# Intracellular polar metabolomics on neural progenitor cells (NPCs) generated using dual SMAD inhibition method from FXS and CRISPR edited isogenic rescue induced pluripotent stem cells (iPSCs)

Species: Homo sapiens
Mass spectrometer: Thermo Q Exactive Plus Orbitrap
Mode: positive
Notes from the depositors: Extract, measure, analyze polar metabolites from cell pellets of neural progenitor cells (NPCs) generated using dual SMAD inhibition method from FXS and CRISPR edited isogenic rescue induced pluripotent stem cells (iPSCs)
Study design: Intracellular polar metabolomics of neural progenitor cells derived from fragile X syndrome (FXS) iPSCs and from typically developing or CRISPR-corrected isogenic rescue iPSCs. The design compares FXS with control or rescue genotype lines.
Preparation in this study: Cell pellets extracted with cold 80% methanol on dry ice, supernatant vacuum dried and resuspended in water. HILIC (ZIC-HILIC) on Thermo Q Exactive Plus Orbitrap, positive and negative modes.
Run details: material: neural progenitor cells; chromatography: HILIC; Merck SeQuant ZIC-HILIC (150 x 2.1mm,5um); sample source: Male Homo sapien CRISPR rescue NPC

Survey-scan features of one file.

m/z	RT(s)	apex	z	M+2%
221.077	569	7.3e4	-	-
75.056	569	5.9e4	-	-
245.059	569	4.5e4	-	-
379.936	570	3.0e5	-	-
502.944	570	2.2e5	-	-
175.144	570	1.9e5	-	-
457.926	570	8.2e4	-	-
400.975	570	7.1e4	-	-
459.902	572	5.1e5	-	-
357.933	572	3.5e5	1	11
414.884	572	2.8e5	-	-
218.984	572	2.5e5	-	-
263.123	572	1.5e5	-	-
205.004	572	1.2e5	-	-
599.835	572	1.0e5	-	-
277.967	572	9.7e4	-	-
519.869	572	9.3e4	-	-
263.081	572	8.8e4	-	-
268.089	572	7.7e4	-	-
150.112	572	5.8e4	-	-
248.087	572	5.2e4	-	-
161.980	572	5.0e4	-	-
259.956	573	1.7e5	-	-
256.927	573	1.4e5	-	-
335.073	573	1.3e5	-	-
275.934	573	1.3e5	-	-
373.911	573	9.4e4	-	-
439.902	573	7.4e4	-	-
430.861	573	6.4e4	-	-
481.884	573	5.4e4	-	-
132.089	573	3.8e4	-	-
133.079	573	3.1e4	-	-
336.893	574	5.0e5	-	-
300.983	574	3.0e5	1	-
98.984	574	2.0e5	-	-
176.961	574	1.1e5	-	-
142.050	574	1.0e5	-	-
221.017	574	7.4e4	-	-
316.961	574	6.7e4	-	-
161.096	574	5.8e4	-	-
140.011	574	5.5e4	-	-
109.029	576	6.1e4	-	-
177.957	576	4.8e4	-	-
195.076	576	4.3e4	-	-
223.074	577	4.1e5	-	-
476.826	577	1.2e5	-	-
556.793	577	8.3e4	-	-
136.067	577	5.5e4	-	-
438.842	579	1.3e5	-	-
91.054	579	9.2e4	-	-
654.769	579	7.0e4	-	-
282.064	579	6.3e4	-	-
461.918	579	5.2e4	-	-
388.341	579	5.0e4	-	-
282.119	579	4.5e4	-	-
203.102	579	4.5e4	-	-
208.097	579	4.2e4	-	-
147.067	579	3.1e4	-	-
319.072	580	2.0e5	-	-
396.860	580	1.7e5	-	-
433.886	580	5.0e4	-	-
113.035	580	3.2e4	-	-
462.066	582	1.2e5	-	-
482.996	582	8.0e4	-	-
161.071	582	5.6e4	-	-
500.023	582	5.5e4	-	-
156.991	582	5.4e4	-	-
243.026	582	5.1e4	-	-
498.808	582	4.4e4	-	-
175.108	582	4.0e4	-	-
160.061	582	4.0e4	-	-
578.775	582	3.1e4	-	-
178.072	583	5.6e4	-	-
136.067	583	5.3e4	-	-
132.115	583	5.2e4	-	-
365.206	583	5.1e4	-	-
116.126	583	4.7e4	-	-
174.112	583	3.7e4	-	-
112.051	584	3.7e5	-	-
389.131	584	1.2e5	-	-
358.875	584	6.3e4	-	-
268.092	584	5.8e4	-	-
182.092	586	6.5e4	-	-
418.842	586	5.5e4	-	-
154.050	586	5.3e4	-	-
148.087	586	4.9e4	-	-
161.092	586	4.4e4	-	-
316.894	587	1.1e5	-	-
177.095	587	4.9e4	-	-
223.107	587	3.6e4	-	-
456.840	589	1.1e5	-	-
91.095	589	9.5e4	-	-
187.144	589	8.1e4	-	-
138.091	589	6.6e4	-	-
126.066	589	5.8e4	-	-
164.070	589	5.2e4	-	-
150.055	589	4.9e4	-	-
195.106	590	2.2e5	-	-
170.081	590	2.0e5	-	-
123.060	590	4.8e4	-	-
179.081	592	7.6e4	-	-
205.082	592	6.5e4	-	-
152.082	592	4.4e4	-	-
176.118	593	4.0e5	-	-
154.086	593	2.7e5	-	-
150.077	593	1.6e5	-	-
175.086	593	7.7e4	-	-
118.091	593	7.5e4	-	-
88.040	593	7.4e4	-	-
589.044	593	5.9e4	-	-
186.016	594	1.4e5	-	-
347.127	594	9.4e4	-	-
104.112	594	7.5e4	-	-
248.113	594	6.6e4	-	-
429.278	594	5.0e4	-	-
584.088	596	4.7e5	1	-
97.029	596	2.1e5	-	-
118.082	596	9.8e4	-	-
91.054	596	9.8e4	-	-
567.061	596	7.6e4	-	-
105.113	596	6.1e4	-	-
184.097	596	5.2e4	-	-
161.128	596	4.2e4	-	-
422.035	597	5.3e5	-	-
188.092	597	1.7e5	-	-
766.620	597	1.6e5	-	-
222.116	597	1.5e5	-	-
212.084	597	1.1e5	-	-
551.953	597	1.0e5	-	-
206.102	597	8.7e4	-	-
213.094	597	8.1e4	-	-
72.045	597	7.6e4	-	-
268.118	597	7.5e4	-	-
82.066	597	7.3e4	-	-
548.000	597	7.0e4	-	-
176.037	597	6.3e4	-	-
112.039	597	5.7e4	-	-
205.097	597	4.5e4	-	-
205.154	599	1.5e5	-	-
830.589	599	1.5e5	-	-
725.925	599	1.3e5	-	-
212.105	599	1.1e5	-	-
94.045	599	9.7e4	-	-
119.085	599	9.3e4	-	-
712.364	599	9.2e4	-	-
110.073	599	5.7e4	-	-
262.050	600	3.1e5	-	-
586.976	600	1.0e5	-	-
428.036	600	9.7e4	-	-
191.066	600	9.0e4	-	-
388.065	600	8.7e4	-	-
180.044	600	6.5e4	-	-
545.949	600	6.1e4	-	-
156.065	600	5.0e4	-	-
192.065	600	5.0e4	-	-
104.073	600	4.8e4	-	-
227.102	600	4.4e4	-	-
291.129	602	4.7e5	-	-
546.998	602	2.9e5	-	-
830.505	602	2.6e5	-	-
219.043	602	2.2e5	-	-
712.219	602	1.6e5	-	-
767.006	602	1.6e5	-	-
712.435	602	1.5e5	-	-
895.060	602	1.4e5	-	-
873.090	602	1.2e5	-	-
139.098	602	1.1e5	-	-
553.060	602	1.1e5	-	-
91.523	602	9.8e4	-	-
212.103	602	9.2e4	-	-
134.026	602	8.5e4	-	-
171.145	602	5.0e4	-	-
137.059	603	5.4e5	-	-
303.064	603	2.8e5	-	-
291.064	603	2.7e5	-	-
567.969	603	1.9e5	-	-
988.110	603	1.5e5	-	-
165.121	603	1.4e5	-	-
348.070	603	1.3e5	-	-
303.137	603	9.6e4	-	-
347.149	603	8.6e4	-	-
119.035	603	8.1e4	-	-
221.092	603	5.3e4	-	-
577.184	604	2.5e5	-	-
766.698	604	2.1e5	-	-
766.852	604	1.7e5	-	-
830.421	604	1.6e5	-	-
618.448	606	5.9e5	-	-
388.078	606	2.6e5	-	-
712.149	606	2.6e5	-	-
766.543	606	2.1e5	-	-
538.083	606	1.2e5	-	-
905.823	606	1.0e5	-	-
134.045	606	8.8e4	-	-
705.795	607	5.9e5	1	-
823.593	607	5.7e5	-	-
144.048	607	5.2e5	-	-
823.427	607	4.2e5	3	-
618.574	607	3.0e5	-	-
232.083	607	1.9e5	-	-
706.940	607	1.4e5	-	-
830.339	607	1.2e5	2	-
78.453	607	8.6e4	-	-
75.057	607	6.9e4	-	-
78.469	607	6.8e4	-	-
194.093	607	6.6e4	-	-
81.034	607	5.7e4	-	-
210.112	607	5.5e4	-	-
78.437	607	5.4e4	-	-
142.123	607	4.4e4	-	-
706.654	609	4.5e5	-	-
136.056	609	1.9e5	-	-
823.259	609	1.8e5	-	-
163.098	609	5.9e4	-	-
823.928	610	3.7e5	-	-
744.082	610	1.8e5	-	-
136.066	610	1.6e5	-	-
618.699	610	1.6e5	-	-
127.039	610	1.2e5	-	-
123.092	610	1.2e5	-	-
987.910	610	9.1e4	-	-
712.006	612	2.7e5	-	-
830.672	612	2.1e5	-	-
166.105	612	1.8e5	-	-
204.123	612	1.5e5	-	-
830.257	612	8.7e4	-	-
131.053	612	6.2e4	-	-
225.016	612	5.8e4	-	-
78.485	612	4.8e4	-	-
121.076	613	1.4e5	-	-
158.045	613	1.3e5	-	-
427.095	613	1.3e5	-	-
135.092	613	1.2e5	-	-
343.053	613	6.8e4	-	-
84.045	615	6.1e5	-	-
327.079	615	5.0e5	1	-
287.087	615	2.5e5	-	-
824.261	615	1.2e5	-	-
766.928	615	1.2e5	-	-
241.081	615	1.1e5	-	-
269.076	615	1.1e5	-	-
767.084	615	1.0e5	-	-
118.090	615	8.7e4	-	-
268.118	615	8.2e4	-	-
711.934	616	3.0e5	-	-
766.773	616	2.3e5	-	-
905.915	616	1.7e5	-	-
712.292	616	1.6e5	-	-
357.933	616	6.5e4	-	-
711.863	617	1.9e5	-	-
277.103	617	1.3e5	-	-
830.755	617	1.2e5	-	-
263.087	617	8.8e4	-	-
73.077	617	8.6e4	-	-
399.889	617	5.9e4	-	-
114.128	617	5.1e4	-	-
205.097	617	4.4e4	-	-
206.081	619	6.7e4	-	-
72.045	619	4.1e4	-	-
712.077	620	2.7e5	-	-
300.983	620	7.4e4	-	-
222.112	620	5.8e4	-	-
319.923	620	5.1e4	-	-
148.087	620	4.5e4	-	-
163.086	622	1.9e5	-	-
178.133	622	1.1e5	-	-
291.082	622	1.0e5	-	-
127.050	622	3.8e4	-	-
175.144	623	2.3e5	-	-
134.045	623	7.4e4	-	-
150.055	623	5.5e4	-	-
202.107	623	5.2e4	-	-
193.097	625	1.5e5	-	-
336.139	625	1.1e5	-	-
91.055	625	9.6e4	-	-
147.092	625	9.5e4	-	-
167.154	625	7.5e4	-	-
290.145	625	7.0e4	-	-
182.129	626	5.9e5	1	-
250.093	626	4.5e5	-	-
183.113	626	4.4e5	1	-
194.129	626	3.3e5	-	-
151.086	626	3.0e5	-	-
167.118	626	2.0e5	-	-
179.118	626	1.8e5	-	-
162.102	626	1.6e5	-	-
197.128	626	1.2e5	-	-
174.102	626	1.0e5	-	-
746.097	626	8.7e4	-	-
149.107	626	8.6e4	-	-
130.123	626	7.8e4	-	-
75.057	626	7.1e4	-	-
169.133	626	5.8e4	-	-
222.123	626	5.7e4	-	-
154.097	626	5.6e4	-	-
206.129	626	5.4e4	-	-
100.025	626	4.5e4	-	-
192.113	627	1.1e5	-	-
528.149	627	8.7e4	-	-
268.118	627	7.8e4	-	-
210.124	627	7.4e4	-	-
180.113	627	6.4e4	-	-
178.072	627	6.2e4	-	-
134.118	629	1.0e5	-	-
484.276	629	9.7e4	-	-
340.080	630	8.1e4	-	-
223.107	630	5.3e4	-	-
129.139	630	5.0e4	-	-
158.117	630	4.7e4	-	-
162.112	632	4.6e5	-	-
230.150	632	1.7e5	-	-
710.936	632	1.3e5	-	-
142.948	632	7.7e4	-	-
221.186	632	7.2e4	-	-
75.057	632	5.4e4	-	-
213.123	633	3.8e5	-	-
212.139	633	2.5e5	-	-
250.051	633	2.4e5	-	-
239.106	633	2.1e5	-	-
332.331	633	1.4e5	-	-
118.082	633	7.7e4	-	-
178.105	633	7.6e4	-	-
209.092	633	7.2e4	-	-
92.046	633	5.9e4	-	-
112.039	633	5.2e4	-	-
140.126	633	4.9e4	-	-
152.082	633	4.2e4	-	-
621.568	635	5.9e5	-	-
621.067	635	3.3e5	-	-
710.792	635	2.6e5	-	-
78.897	635	1.5e5	-	-
78.881	635	1.5e5	-	-
92.009	635	8.0e4	-	-
156.149	635	5.6e4	-	-
220.925	635	5.5e4	-	-
126.066	635	4.9e4	-	-
208.108	635	4.6e4	-	-
245.113	635	4.0e4	-	-
828.756	636	4.8e5	-	-
993.302	636	2.8e5	1	-
993.904	636	2.4e5	-	-
621.944	636	9.9e4	-	-
91.991	636	6.9e4	-	-
178.086	636	4.6e4	-	-
993.704	638	3.5e5	-	-
993.503	638	3.1e5	-	-
238.038	638	1.1e5	-	-
189.179	638	1.0e5	-	-
166.134	638	8.2e4	-	-
707.788	638	7.0e4	-	-
78.929	638	6.9e4	-	-
190.097	638	6.0e4	-	-
146.117	638	5.1e4	-	-
89.060	638	3.8e4	-	-
203.175	639	3.5e5	-	-
78.881	639	1.7e5	-	-
78.865	639	1.3e5	-	-
993.102	639	1.3e5	-	-
78.913	639	1.2e5	-	-
829.091	639	1.0e5	-	-
831.915	639	9.0e4	-	-
257.005	639	7.7e4	-	-
831.750	639	7.1e4	-	-
209.149	639	7.0e4	-	-
92.028	639	6.8e4	-	-
699.638	639	5.7e4	-	-
180.138	639	4.8e4	-	-
207.113	639	4.2e4	-	-
827.753	640	4.8e5	-	-
206.152	640	3.6e5	2	-
828.923	640	2.3e5	-	-
146.165	640	1.3e5	-	-
208.144	640	1.0e5	-	-
201.972	640	7.2e4	-	-
159.091	640	5.1e4	-	-
173.128	640	4.1e4	-	-
145.049	640	4.0e4	-	-
248.076	642	1.6e5	-	-
707.357	642	6.8e4	-	-
193.154	642	5.8e4	-	-
96.064	642	5.3e4	-	-
142.123	642	3.7e4	-	-
104.118	643	3.8e5	-	-
444.031	643	1.7e5	-	-
994.105	643	1.5e5	-	-
280.186	643	7.4e4	-	-
259.092	643	6.1e4	-	-
94.045	643	5.6e4	-	-
590.089	643	5.5e4	-	-
309.165	643	4.2e4	-	-
277.103	645	1.2e5	-	-
316.189	645	1.2e5	-	-
277.061	645	5.5e4	-	-
87.044	645	4.4e4	-	-
126.103	646	3.4e5	-	-
307.083	646	3.1e5	-	-
156.042	646	2.9e5	-	-
635.142	646	1.5e5	-	-
294.202	646	7.5e4	-	-
669.078	646	6.7e4	-	-
